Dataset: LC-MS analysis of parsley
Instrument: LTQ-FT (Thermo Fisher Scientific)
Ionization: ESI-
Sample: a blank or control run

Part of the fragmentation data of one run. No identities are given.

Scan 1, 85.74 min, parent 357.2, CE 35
strong (>30%): 339.3
medium (5-30%): 341.2 323.2
weak (<5%): 297.3 271.3 243.2

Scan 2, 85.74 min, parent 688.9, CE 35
strong (>30%): 581.2
medium (5-30%): 642.8
weak (<5%): 381.0

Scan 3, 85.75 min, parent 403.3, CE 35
strong (>30%): 387.3 359.1 341.3
medium (5-30%): 386.6 369.4 363.6 361.6
weak (<5%): 389.6 325.1 319.1 313.2 151.1 134.8

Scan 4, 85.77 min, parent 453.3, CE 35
strong (>30%): 407.5
weak (<5%): 435.1

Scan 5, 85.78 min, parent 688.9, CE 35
strong (>30%): 581.1
medium (5-30%): 642.8
weak (<5%): 381.2

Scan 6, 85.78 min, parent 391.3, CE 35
strong (>30%): 345.2
medium (5-30%): 373.3 337.4 327.4
weak (<5%): 374.4 347.4

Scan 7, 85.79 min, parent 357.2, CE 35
strong (>30%): 339.3
medium (5-30%): 341.3 323.3
weak (<5%): 311.2 299.3 285.2 255.2 243.2 229.1 215.1

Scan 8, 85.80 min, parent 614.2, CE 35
strong (>30%): 614.2 595.9 576.4 570.8 569.3 567.6 560.8 551.5 550.0 546.6 542.3 487.4 417.5 265.2 231.2
medium (5-30%): 605.2 596.5 578.6 568.6 556.9 539.7 520.6 515.3 509.7 502.5 492.9 460.4 459.5 446.2 343.5 318.0 277.2 220.0

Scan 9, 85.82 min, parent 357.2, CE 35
strong (>30%): 339.3
medium (5-30%): 341.4 323.3 299.4 271.2
weak (<5%): 315.4 313.4 229.1 201.1

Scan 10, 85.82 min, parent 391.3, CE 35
strong (>30%): 345.2
medium (5-30%): 373.5 372.9 337.2 327.3 316.9
weak (<5%): 346.8 345.8

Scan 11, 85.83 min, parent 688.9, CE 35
strong (>30%): 581.1
medium (5-30%): 643.5 642.6

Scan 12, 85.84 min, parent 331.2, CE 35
strong (>30%): 313.3 285.1
medium (5-30%): 295.1 287.3 269.5 268.2 267.2 251.3 199.1
weak (<5%): 253.3

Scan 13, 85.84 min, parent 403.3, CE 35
strong (>30%): 387.3 359.2 341.4
medium (5-30%): 389.5 388.2 238.9
weak (<5%): 397.4 362.9 361.2 351.3

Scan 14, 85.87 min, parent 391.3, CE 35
strong (>30%): 373.5 345.3
medium (5-30%): 375.5 372.8 327.4
weak (<5%): 374.3 347.1 337.3 329.3 288.0

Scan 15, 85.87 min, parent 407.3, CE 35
strong (>30%): 389.4
medium (5-30%): 343.4

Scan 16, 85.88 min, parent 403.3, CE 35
strong (>30%): 387.3 359.1 341.4
medium (5-30%): 362.1 351.2 329.6 260.1
weak (<5%): 385.0

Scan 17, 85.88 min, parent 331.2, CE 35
strong (>30%): 313.3 285.0
medium (5-30%): 295.5 287.0 268.1 251.2
weak (<5%): 275.2 267.3 236.1

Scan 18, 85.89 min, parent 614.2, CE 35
strong (>30%): 614.0 596.6 545.9
medium (5-30%): 598.9 589.9 578.1 569.2 567.7 549.4 530.2 451.3 443.5 411.3 387.2 375.0 369.4 361.8 353.6 345.0 339.5 335.5 313.2 299.4
weak (<5%): 297.5

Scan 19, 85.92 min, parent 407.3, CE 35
strong (>30%): 389.3
medium (5-30%): 343.4
weak (<5%): 361.0 329.3

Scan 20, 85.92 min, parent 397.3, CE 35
strong (>30%): 379.3 353.2 343.3
medium (5-30%): 397.2 380.1 370.7 367.1 362.0 361.3 355.4 351.1 337.5 335.7 335.0 333.7 329.5 325.4 301.9 252.0 251.1 144.1
weak (<5%): 358.9 313.6 311.3 269.1 240.3 199.4 195.0

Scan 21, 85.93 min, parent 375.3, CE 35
strong (>30%): 357.4
medium (5-30%): 355.0 343.3 339.0 333.0 331.3 313.0 303.2
weak (<5%): 341.4 340.3 329.0 325.5 313.6 310.9 301.3 229.2

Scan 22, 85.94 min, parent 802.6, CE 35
strong (>30%): 743.7 742.8
medium (5-30%): 799.1 786.2 784.9 780.8 775.3 767.0 757.4 739.5 735.4 731.3 642.3 480.5 472.4
weak (<5%): 723.0 662.8 537.6

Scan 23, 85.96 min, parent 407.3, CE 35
strong (>30%): 389.4
medium (5-30%): 343.4
weak (<5%): 361.1 329.4

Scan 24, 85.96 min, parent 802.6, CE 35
strong (>30%): 742.7
medium (5-30%): 784.6 780.1 764.5 756.7 742.1 471.2
weak (<5%): 782.5 656.8 357.3

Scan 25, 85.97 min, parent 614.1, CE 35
strong (>30%): 595.8 570.1 568.4 567.7 546.5 530.2 528.7 505.4 485.3 459.2 443.4 402.0 313.3
medium (5-30%): 596.6 569.2 555.3 550.3 541.6 528.1 500.3 452.4 435.3 425.2 408.0 387.2 385.2 283.1 255.2
weak (<5%): 311.5

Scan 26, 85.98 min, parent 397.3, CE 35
strong (>30%): 379.1 343.4 251.4
medium (5-30%): 391.4 389.3 380.1 369.5 361.4 354.0 353.2 352.1 351.2 335.4 329.0 325.4 319.3 295.5 281.3 249.4 195.2 165.1 145.2
weak (<5%): 370.2 359.3 317.2 293.9 291.4 217.3

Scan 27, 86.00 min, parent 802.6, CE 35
strong (>30%): 742.6
medium (5-30%): 802.8
weak (<5%): 794.7 784.4 766.2 756.3 631.6 615.1 480.5

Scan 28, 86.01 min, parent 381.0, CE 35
strong (>30%): 363.2 362.3 361.1 335.1 313.3
medium (5-30%): 353.2 347.4 345.2 339.2 337.3 334.3 329.2 319.3 312.5 247.6 231.0 169.1 118.8
weak (<5%): 365.2 364.0 321.5 317.2 299.4 181.3 152.9

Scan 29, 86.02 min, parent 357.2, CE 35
strong (>30%): 341.3

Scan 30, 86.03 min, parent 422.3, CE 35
strong (>30%): 358.4 340.3 326.3
medium (5-30%): 404.0 396.4 386.4 379.7 378.9 378.3 376.9 375.9 375.0 360.2 359.1 357.8 354.7 342.3 322.2 187.0
weak (<5%): 418.1 325.3 264.2 226.1 223.9

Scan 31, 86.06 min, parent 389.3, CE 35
strong (>30%): 371.3
medium (5-30%): 373.3 372.4 353.3 343.3
weak (<5%): 374.3

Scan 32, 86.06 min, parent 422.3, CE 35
strong (>30%): 404.1 376.0 358.2 342.4 340.3 326.4
medium (5-30%): 412.8 407.1 403.2 382.9 362.3 354.9 354.0 350.9 341.6 334.7 328.0 279.3 231.1 186.0 173.4
weak (<5%): 404.9 353.2 350.3 322.3 238.1 201.1

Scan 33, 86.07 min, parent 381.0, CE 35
strong (>30%): 363.4 362.6 341.2 339.4 336.3 335.2 333.3 317.8
medium (5-30%): 375.5 365.1 354.1 353.2 344.1 343.0 337.3 327.4 320.6 312.6 309.3 298.5 297.5 233.0 231.1 216.0 211.2 203.1 195.2 183.1 180.9 168.9 166.9 119.0
weak (<5%): 319.6 313.3 254.2 152.8

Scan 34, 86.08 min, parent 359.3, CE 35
strong (>30%): 341.3

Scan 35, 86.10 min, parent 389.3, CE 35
strong (>30%): 371.3
medium (5-30%): 373.4 372.4 343.4

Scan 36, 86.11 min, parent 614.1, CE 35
strong (>30%): 596.3 595.4 592.0 578.3 570.5 542.2 539.8 487.0 461.4 319.9 221.0
medium (5-30%): 612.1 582.2 569.4 568.4 567.8 560.4 547.1 496.3 405.5 365.4 313.5 311.3 275.2 235.2

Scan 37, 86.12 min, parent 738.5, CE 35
strong (>30%): 279.3
medium (5-30%): 738.5 722.1 720.5 719.3 706.6 697.1 696.1 692.1 476.7 458.4 415.3
weak (<5%): 676.7 631.1 485.7 397.5 329.3 261.2

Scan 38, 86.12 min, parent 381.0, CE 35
strong (>30%): 365.5 363.1 362.3 339.2 337.4 334.7
medium (5-30%): 381.1 364.9 364.0 361.1 345.2 341.1 338.1 336.2 327.2 319.3 313.2 312.4 300.4 293.7 275.2 267.1 265.2 251.1 243.1 234.3 197.2 195.4 169.1 119.2
weak (<5%): 346.3 343.2 336.8 318.3 306.3 235.3

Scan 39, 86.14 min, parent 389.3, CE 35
strong (>30%): 371.4
medium (5-30%): 373.3 372.4 343.3

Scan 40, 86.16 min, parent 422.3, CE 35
strong (>30%): 404.3 376.1 358.3 340.3
medium (5-30%): 382.3 379.5 378.7 378.0 377.2 342.3 332.2 326.4 325.3
weak (<5%): 392.4 390.5 344.6 334.7 322.2 202.1 186.2
